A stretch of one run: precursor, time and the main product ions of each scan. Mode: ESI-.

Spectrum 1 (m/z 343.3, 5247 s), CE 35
271.2:4 297.4:4 299.1:45 311.4:7 325.4:100 327.3:13

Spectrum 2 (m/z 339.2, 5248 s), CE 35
183.0:4 295.1:10 303.2:4 321.4:100 323.3:30

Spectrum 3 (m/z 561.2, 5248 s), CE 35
289.0:6 313.1:8 379.3:6 464.2:12 479.4:9 489.2:8 499.8:7 501.8:7 514.2:54 515.3:100 516.7:15 524.3:14 543.3:26 544.0:10

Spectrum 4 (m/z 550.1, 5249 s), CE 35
203.8:15 219.9:18 221.1:14 221.9:65 454.5:18 455.6:22 456.2:100 505.4:16 506.2:11 508.5:16 514.4:13 516.2:14 534.4:12 543.1:19

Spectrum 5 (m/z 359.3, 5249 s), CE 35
341.3:100 343.4:8

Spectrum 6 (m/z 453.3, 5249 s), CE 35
200.9:6 407.4:100 435.1:14 436.1:6

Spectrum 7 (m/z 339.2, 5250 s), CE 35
183.0:7 243.8:4 294.8:7 295.4:7 303.2:5 321.3:100 323.3:31

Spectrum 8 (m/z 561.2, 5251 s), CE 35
345.7:6 460.4:10 465.3:12 471.3:8 474.5:11 486.1:6 514.2:17 515.1:100 515.8:7 516.6:20 524.5:9 542.2:22 543.3:35 551.8:19

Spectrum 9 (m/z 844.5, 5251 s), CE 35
496.4:5 512.4:5 514.2:100 556.2:6 573.7:5 744.9:6 748.0:9 748.6:39 756.9:7 798.5:12 806.9:5 822.1:6 826.0:10 844.7:9

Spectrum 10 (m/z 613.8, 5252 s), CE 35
386.4:16 393.9:28 443.7:20 567.3:18 568.2:52 570.1:18 571.0:15 577.4:22 585.3:24 590.6:27 595.1:100 596.0:34 596.9:50 604.3:41

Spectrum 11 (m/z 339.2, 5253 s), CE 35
183.1:11 295.3:14 321.2:100 322.0:6 323.4:34

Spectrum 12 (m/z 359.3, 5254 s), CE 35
340.7:12 341.3:100 343.3:5

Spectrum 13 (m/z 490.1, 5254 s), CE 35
343.3:4 443.3:11 444.2:11 445.0:7 445.8:8 446.6:5 454.2:100 458.3:5 472.3:10

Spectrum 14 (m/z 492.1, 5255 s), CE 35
445.2:13 445.9:7 448.9:7 454.2:36 455.2:25 456.4:100 473.3:6 473.9:9 474.8:9

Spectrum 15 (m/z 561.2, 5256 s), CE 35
230.0:20 238.4:14 335.4:16 427.3:17 493.0:16 499.8:15 500.9:17 514.6:45 515.3:100 516.9:26 542.9:74 544.0:36 546.0:17 551.8:38

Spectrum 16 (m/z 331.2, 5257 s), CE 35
184.8:7 226.3:8 236.9:4 251.4:8 268.1:6 269.2:5 285.1:12 295.6:11 312.5:6 313.2:100 315.3:9

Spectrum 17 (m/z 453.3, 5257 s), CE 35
407.4:100 435.0:12

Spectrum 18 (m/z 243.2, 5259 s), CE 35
75.1:4 141.2:4 156.9:11 166.9:9 181.0:20 183.1:18 197.2:58 199.1:42 207.1:20 223.4:4 225.1:100 226.0:55 227.2:15

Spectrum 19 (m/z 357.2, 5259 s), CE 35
297.3:4 299.3:4 323.4:9 339.3:100 341.3:18

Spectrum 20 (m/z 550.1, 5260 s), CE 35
201.9:17 219.9:66 283.2:5 288.9:6 404.1:6 454.2:100 475.4:6 504.2:16 505.0:8 514.4:9 516.2:8 531.2:12 531.9:14 532.6:16

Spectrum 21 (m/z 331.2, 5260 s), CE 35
251.2:5 253.6:4 268.6:7 271.4:7 285.1:5 287.4:4 295.1:5 311.4:6 313.3:100

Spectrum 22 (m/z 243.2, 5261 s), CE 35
112.7:11 128.9:13 163.2:19 173.1:21 181.2:31 197.1:100 199.1:58 207.3:21 213.2:10 215.6:17 225.1:75 226.0:84 227.2:65 229.0:11

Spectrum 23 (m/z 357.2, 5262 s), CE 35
285.3:5 297.4:4 299.3:5 313.2:4 323.3:6 339.3:100 341.3:17

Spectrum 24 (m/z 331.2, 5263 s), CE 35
184.7:6 197.1:5 253.3:9 268.2:8 269.3:6 285.1:11 313.2:100

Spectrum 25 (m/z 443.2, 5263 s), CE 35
179.1:12 225.1:11 293.1:37 313.4:11 345.3:14 353.3:100 374.2:45 387.4:57 389.4:11 397.3:53 407.5:29 415.2:31 424.3:33 425.1:65

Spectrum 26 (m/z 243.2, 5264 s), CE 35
143.2:7 157.1:6 174.9:5 181.2:9 183.2:15 197.2:30 199.0:16 203.0:7 206.9:10 212.0:6 215.2:5 225.2:91 226.0:100 227.1:13

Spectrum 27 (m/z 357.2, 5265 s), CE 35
201.1:4 215.1:4 285.3:7 299.2:4 313.3:6 323.3:8 339.2:100 341.3:13

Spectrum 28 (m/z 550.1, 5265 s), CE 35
201.7:25 219.9:86 272.0:6 454.3:100 504.0:7 507.9:11 513.5:9 514.3:35 526.5:8 527.8:6 532.0:10

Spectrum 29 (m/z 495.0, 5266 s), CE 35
431.1:100 456.4:16 457.2:5 459.4:5 475.9:7 476.7:4 477.4:12 479.4:6

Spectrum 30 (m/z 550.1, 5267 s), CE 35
201.8:20 219.9:54 454.2:100 482.7:5 503.1:6 504.4:11 505.2:6 505.9:6 512.2:7 514.3:47 531.3:8 532.3:14 533.0:6 535.5:5

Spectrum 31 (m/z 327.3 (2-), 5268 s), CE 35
265.3:14 283.2:7 309.3:100

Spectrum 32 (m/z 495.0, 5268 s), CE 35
431.1:100 449.2:5 450.2:5 456.3:23 457.4:5 458.3:12 459.2:8 476.4:19 477.4:14 479.3:9

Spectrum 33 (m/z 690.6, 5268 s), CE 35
303.9:32 331.9:39 402.3:83 419.3:31 524.7:51 580.2:30 611.8:36 644.0:70 644.7:100 652.3:32 654.4:73 655.1:62 672.1:97 672.9:56

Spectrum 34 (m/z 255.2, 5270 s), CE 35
183.2:12 195.3:5 199.0:5 211.2:100 237.1:61 239.1:5

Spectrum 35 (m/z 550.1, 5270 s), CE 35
203.7:24 221.9:77 271.0:12 455.3:19 456.3:100 465.7:14 505.4:14 506.2:31 507.1:19 507.9:25 516.1:37 533.4:32 534.5:54 542.7:12

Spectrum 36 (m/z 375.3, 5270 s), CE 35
275.4:7 325.5:4 329.2:32 331.3:24 343.3:27 348.5:15 357.3:100

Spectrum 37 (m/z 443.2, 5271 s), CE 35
293.1:75 295.4:24 311.1:13 337.3:25 353.3:74 375.3:14 387.4:71 388.5:28 389.6:22 397.3:77 399.2:25 399.9:15 407.3:31 425.2:100

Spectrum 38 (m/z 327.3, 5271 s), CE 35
265.3:20 283.3:9 309.3:100

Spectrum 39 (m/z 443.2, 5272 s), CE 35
215.2:14 293.1:100 324.1:19 335.2:16 337.3:26 353.3:61 387.3:79 389.5:15 397.3:46 399.5:28 407.4:35 415.6:16 424.0:23 425.4:99

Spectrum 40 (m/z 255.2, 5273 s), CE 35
92.9:4 153.3:5 183.2:12 211.3:100 237.1:67

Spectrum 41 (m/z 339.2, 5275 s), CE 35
183.1:11 295.5:5 311.2:6 321.3:100 322.1:6 323.3:34

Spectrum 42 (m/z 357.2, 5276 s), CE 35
341.3:100 343.3:4

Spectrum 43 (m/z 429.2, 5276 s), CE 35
179.1:25 292.2:14 321.2:14 339.3:55 341.3:30 357.5:16 375.3:14 383.1:55 384.4:16 385.4:48 410.5:14 411.4:100 412.7:28 415.2:24

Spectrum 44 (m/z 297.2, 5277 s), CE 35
225.2:5 249.1:4 253.3:100 261.9:33 279.3:42

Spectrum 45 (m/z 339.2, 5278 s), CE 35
183.0:6 271.3:4 295.3:7 321.3:100 323.3:41

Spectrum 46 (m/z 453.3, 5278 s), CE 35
407.4:100 434.9:12

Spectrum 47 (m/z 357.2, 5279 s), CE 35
341.3:100 343.3:4

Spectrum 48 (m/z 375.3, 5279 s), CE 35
193.2:5 225.4:6 253.3:15 280.2:11 305.3:5 315.6:7 328.9:15 331.3:25 339.2:9 343.2:73 356.2:5 357.4:100 359.2:7 375.3:4

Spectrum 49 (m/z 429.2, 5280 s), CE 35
146.6:22 158.8:15 277.1:15 299.2:15 325.4:19 339.3:48 341.4:24 343.2:19 357.1:18 385.4:36 393.4:19 411.3:100 412.1:20 414.1:23

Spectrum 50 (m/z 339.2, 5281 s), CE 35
183.1:6 295.2:6 321.3:100 323.3:35

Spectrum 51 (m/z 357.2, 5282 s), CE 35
341.3:100 343.2:6

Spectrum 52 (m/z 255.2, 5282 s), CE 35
183.2:28 195.2:8 211.2:100 225.5:6 227.1:6 237.1:100 239.2:12

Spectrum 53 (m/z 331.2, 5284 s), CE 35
197.3:4 199.4:5 234.8:14 251.5:8 253.4:4 255.3:9 268.2:15 287.2:8 295.2:17 298.3:8 311.5:4 312.7:12 313.4:100 314.7:5

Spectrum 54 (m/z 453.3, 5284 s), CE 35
200.9:7 377.5:4 407.4:100 409.6:4 435.1:22

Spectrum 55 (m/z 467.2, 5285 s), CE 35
405.2:5 421.4:6 422.8:5 448.0:5 449.3:100 450.4:25 451.3:4

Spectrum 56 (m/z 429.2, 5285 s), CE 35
175.9:24 240.3:30 325.4:100 339.4:63 341.3:68 361.0:22 369.4:41 385.4:90 393.2:68 394.2:25 409.0:32 410.5:66 411.7:67 413.2:56

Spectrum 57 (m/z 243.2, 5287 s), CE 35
93.0:28 110.8:6 130.1:7 181.2:59 183.2:32 196.6:5 197.2:81 199.0:60 205.3:5 207.2:16 225.3:90 225.9:100 227.0:9 228.1:7

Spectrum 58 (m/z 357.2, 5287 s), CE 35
271.2:5 299.3:5 323.2:4 339.3:100 341.3:20

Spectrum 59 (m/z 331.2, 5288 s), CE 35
251.2:17 253.4:6 268.2:15 287.2:8 295.3:11 312.7:19 313.3:100

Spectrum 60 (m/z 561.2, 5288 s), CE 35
261.0:19 277.5:16 314.1:10 315.4:10 341.3:13 455.0:20 456.4:16 461.4:9 502.0:14 514.6:100 515.4:48 522.2:9 531.4:13 543.1:21

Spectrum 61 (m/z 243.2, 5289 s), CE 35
93.0:5 181.0:14 183.1:8 197.1:86 199.2:28 207.1:8 210.2:4 211.0:5 225.3:100 225.9:60 227.0:23

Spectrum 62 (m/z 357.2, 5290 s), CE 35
187.0:4 201.2:5 285.2:6 297.3:6 299.3:6 311.2:6 313.3:5 323.4:10 339.3:100 340.6:5 341.4:28

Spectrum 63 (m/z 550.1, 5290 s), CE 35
201.9:20 219.8:37 297.1:6 305.4:5 454.3:100 462.0:5 501.9:9 503.0:8 505.2:8 506.4:7 514.3:31 531.2:16 532.0:20 532.8:20

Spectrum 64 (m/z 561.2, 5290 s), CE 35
281.2:24 456.6:28 460.3:32 481.5:25 503.6:25 514.2:62 515.2:49 516.8:28 519.3:30 529.2:34 530.8:43 533.6:28 542.6:100 543.4:54

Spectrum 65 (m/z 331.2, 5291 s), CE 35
235.2:4 251.4:8 268.2:7 287.1:13 295.2:7 313.2:100 314.2:7

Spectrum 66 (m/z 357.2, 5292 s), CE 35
271.2:5 285.2:4 297.2:5 313.3:4 323.3:6 339.3:100 341.4:21

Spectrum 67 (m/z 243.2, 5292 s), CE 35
75.0:6 93.0:10 131.0:6 183.2:11 195.0:4 197.2:43 199.1:23 199.7:7 207.0:6 213.1:11 225.1:100 225.9:93 227.0:19

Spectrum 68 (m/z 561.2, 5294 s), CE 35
319.0:7 444.2:14 446.2:7 471.5:8 514.4:29 515.3:100 516.3:10 517.2:35 539.1:11 543.2:29 544.2:8 551.6:10 552.4:19 560.9:12

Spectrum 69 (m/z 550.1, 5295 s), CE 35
201.8:24 219.9:75 320.1:5 454.2:100 504.2:14 514.2:28 531.5:13 532.2:4 541.2:6 550.5:5

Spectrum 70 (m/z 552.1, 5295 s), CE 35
203.7:33 219.8:25 221.9:81 454.3:14 455.4:40 456.4:100 462.3:10 506.4:36 507.4:19 514.3:23 516.2:25 523.3:27 534.5:12 543.8:10

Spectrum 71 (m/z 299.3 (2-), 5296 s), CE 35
93.0:8 226.9:9 237.3:19 253.2:64 254.3:11 255.2:35 261.8:21 263.0:39 263.9:62 267.2:12 280.6:20 281.3:100 282.1:8 283.2:21

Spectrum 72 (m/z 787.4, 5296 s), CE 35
454.2:12 455.1:6 456.2:100 457.3:23 690.6:4 699.3:6 723.1:6 750.7:14 769.0:20 770.1:5 779.7:6

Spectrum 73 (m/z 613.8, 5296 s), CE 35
282.2:33 387.5:32 518.2:42 525.4:38 546.0:31 549.4:33 556.4:28 566.9:51 568.0:87 568.7:54 569.5:26 571.3:34 595.2:100 596.3:25

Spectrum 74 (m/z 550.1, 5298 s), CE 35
201.9:13 219.9:61 454.3:100 495.3:6 503.8:8 504.5:6 514.3:35 531.3:8 532.1:12 532.9:6

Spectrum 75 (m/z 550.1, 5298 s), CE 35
203.9:15 219.8:34 221.9:59 455.3:34 456.3:100 506.2:42 507.1:14 508.4:17 514.1:32 515.3:15 516.4:46 529.0:12 533.7:11 534.3:29

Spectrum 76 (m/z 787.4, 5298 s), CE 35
454.5:14 455.5:33 456.2:100 457.2:43 664.9:8 735.8:8 741.2:13 748.5:13 749.6:9 750.5:12 751.6:9 769.4:7 770.5:5

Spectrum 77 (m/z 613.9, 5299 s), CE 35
270.1:38 284.1:13 485.3:13 507.3:14 515.2:12 553.1:15 566.4:22 567.6:28 568.4:45 577.2:17 591.8:20 595.1:25 596.2:22 605.0:100

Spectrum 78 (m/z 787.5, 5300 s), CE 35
454.4:12 455.5:19 456.3:100 457.3:32 736.3:6 740.6:8 741.8:5 748.8:11 749.7:7 750.4:9 751.5:12 769.0:9

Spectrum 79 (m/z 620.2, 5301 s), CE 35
244.0:7 304.9:4 524.3:10 529.8:4 556.4:6 574.2:100 584.2:7 597.9:4 602.1:29

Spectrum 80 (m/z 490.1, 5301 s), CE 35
443.3:16 444.1:5 446.1:5 454.3:100 471.2:6 472.0:7

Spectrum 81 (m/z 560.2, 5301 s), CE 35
261.0:4 418.2:5 419.5:6 429.6:5 446.4:7 448.3:5 501.5:6 513.4:14 514.2:100 516.1:10 524.1:8 528.8:6 541.4:16 542.2:9

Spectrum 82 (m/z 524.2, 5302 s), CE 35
269.0:6 478.3:100 480.6:7 488.2:9 496.0:7 500.8:5 506.3:14 507.2:9

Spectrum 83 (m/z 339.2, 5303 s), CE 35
183.0:5 277.2:5 295.1:19 321.3:100 323.3:47

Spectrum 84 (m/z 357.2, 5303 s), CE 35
341.3:100 343.5:5

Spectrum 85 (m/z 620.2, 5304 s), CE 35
290.0:7 524.2:14 561.4:4 574.1:100 574.9:5 576.5:5 584.0:4 601.7:18 602.5:7 610.8:10

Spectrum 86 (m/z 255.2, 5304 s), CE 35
183.1:13 195.3:6 211.2:100 237.3:84

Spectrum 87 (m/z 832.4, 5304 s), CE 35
383.4:24 438.4:21 502.0:33 517.4:26 719.0:32 756.2:23 764.6:32 773.5:24 786.1:62 786.8:100 797.1:39 808.8:88 814.9:30 823.5:68

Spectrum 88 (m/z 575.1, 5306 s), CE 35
457.1:5 501.1:16 519.2:4 530.2:7 531.2:100

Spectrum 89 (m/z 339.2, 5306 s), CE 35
183.1:8 295.0:17 321.2:100 323.3:25

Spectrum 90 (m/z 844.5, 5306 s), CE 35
496.3:15 499.5:14 512.4:6 514.3:100 582.9:6 591.4:5 748.7:72 798.1:13 800.0:5 808.3:6 812.1:5 817.7:5 821.6:8 834.7:9

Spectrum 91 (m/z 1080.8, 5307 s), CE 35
668.3:5 704.3:6 712.6:6 748.6:56 749.7:76 750.6:100 870.3:18 980.0:9 995.8:7 998.7:15 1034.9:6 1057.3:11

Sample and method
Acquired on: LTQ-FT (Thermo Fisher Scientific)
This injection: a blank or control run
Dataset: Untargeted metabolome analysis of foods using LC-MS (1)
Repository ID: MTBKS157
